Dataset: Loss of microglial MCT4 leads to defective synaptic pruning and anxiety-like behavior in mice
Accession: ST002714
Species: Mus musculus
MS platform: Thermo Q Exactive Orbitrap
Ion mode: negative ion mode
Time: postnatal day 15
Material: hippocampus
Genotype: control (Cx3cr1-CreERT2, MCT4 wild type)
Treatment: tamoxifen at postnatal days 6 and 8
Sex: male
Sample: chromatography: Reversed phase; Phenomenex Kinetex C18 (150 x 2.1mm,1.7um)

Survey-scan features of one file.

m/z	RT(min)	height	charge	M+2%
171.041	3.22	1.5e4	-	-
197.046	3.22	1.5e4	-	-
176.057	3.22	1.5e4	-	-
174.030	3.22	1.4e4	-	-
140.045	3.22	1.4e4	-	-
160.038	3.22	1.3e4	-	-
100.002	3.22	1.3e4	-	-
208.062	3.22	1.3e4	-	-
199.061	3.22	1.3e4	-	-
201.052	3.22	1.3e4	-	-
129.019	3.22	1.2e4	-	-
77.013	3.22	1.2e4	-	-
210.041	3.22	1.2e4	-	-
237.052	3.22	1.2e4	-	-
204.052	3.22	1.2e4	-	-
216.052	3.22	1.1e4	-	-
176.045	3.22	1.1e4	-	-
158.022	3.22	1.1e4	-	-
160.070	3.22	1.0e4	-	-
223.037	3.22	1.0e4	-	-
176.020	3.22	1.0e4	-	-
139.014	3.22	1.0e4	-	-
201.041	3.22	9.4e3	-	-
224.068	3.22	9.3e3	-	-
123.066	3.22	9.1e3	-	-
129.044	3.22	8.1e3	-	-
278.116	3.22	7.8e3	-	-
214.109	3.22	7.5e3	-	-
149.993	3.22	7.5e3	-	-
166.061	3.22	7.1e3	-	-
192.077	3.22	7.1e3	-	-
362.286	3.23	1.1e4	-	-
536.407	3.23	7.9e3	-	-
121.028	3.24	4.5e4	-	-
528.272	3.24	9.3e3	-	-
191.093	3.24	7.0e3	-	-
73.028	3.24	6.3e3	-	-
187.097	3.24	6.3e3	-	-
145.038	3.25	1.2e4	-	-
468.289	3.25	8.4e3	-	-
230.104	3.25	7.4e3	-	-
108.032	3.25	7.1e3	-	-
80.000	3.26	6.5e4	-	-
115.013	3.26	2.6e4	-	-
98.011	3.26	2.2e4	-	-
165.040	3.26	1.8e4	-	-
92.032	3.26	1.2e4	-	-
173.057	3.26	1.0e4	-	-
187.036	3.26	9.0e3	-	-
132.953	3.26	6.8e3	-	-
164.082	3.26	6.4e3	-	-
123.030	3.27	5.8e4	-	-
96.008	3.27	3.0e4	-	-
146.054	3.27	2.7e4	-	-
125.034	3.27	1.8e4	-	-
116.931	3.27	1.1e4	-	-
116.971	3.27	8.0e3	-	-
97.064	3.27	7.0e3	-	-
202.072	3.28	2.2e4	-	-
133.027	3.28	1.0e4	-	-
236.068	3.28	9.2e3	-	-
222.078	3.28	8.0e3	-	-
218.104	3.28	6.8e3	-	-
183.054	3.28	6.8e3	-	-
229.108	3.29	6.7e3	-	-
182.010	3.29	6.4e3	-	-
552.272	3.29	6.1e3	-	-
180.033	3.30	3.5e4	-	-
116.923	3.30	1.5e4	-	-
112.986	3.30	8.4e3	-	-
579.357	3.30	8.0e3	-	-
199.097	3.30	7.1e3	-	-
227.040	3.30	5.2e3	-	-
128.011	3.32	3.4e4	-	-
170.035	3.32	8.3e3	-	-
193.026	3.32	7.5e3	-	-
228.100	3.32	7.3e3	-	-
214.036	3.33	9.1e3	-	-
179.056	3.33	8.6e3	-	-
173.009	3.33	5.4e3	-	-
369.257	3.34	7.1e3	-	-
269.248	3.34	6.8e3	-	-
242.985	3.34	6.4e3	-	-
107.995	3.35	1.7e4	-	-
105.008	3.35	1.6e4	-	-
99.990	3.35	1.4e4	-	-
121.022	3.35	1.3e4	-	-
139.025	3.35	1.1e4	-	-
105.019	3.35	1.1e4	-	-
100.014	3.35	1.1e4	-	-
115.029	3.35	1.0e4	-	-
94.011	3.35	9.3e3	-	-
140.009	3.35	9.1e3	-	-
124.998	3.35	8.7e3	-	-
176.020	3.35	8.6e3	-	-
167.020	3.35	8.1e3	-	-
118.022	3.35	7.9e3	-	-
109.014	3.35	7.3e3	-	-
149.034	3.35	7.2e3	-	-
110.974	3.35	7.1e3	-	-
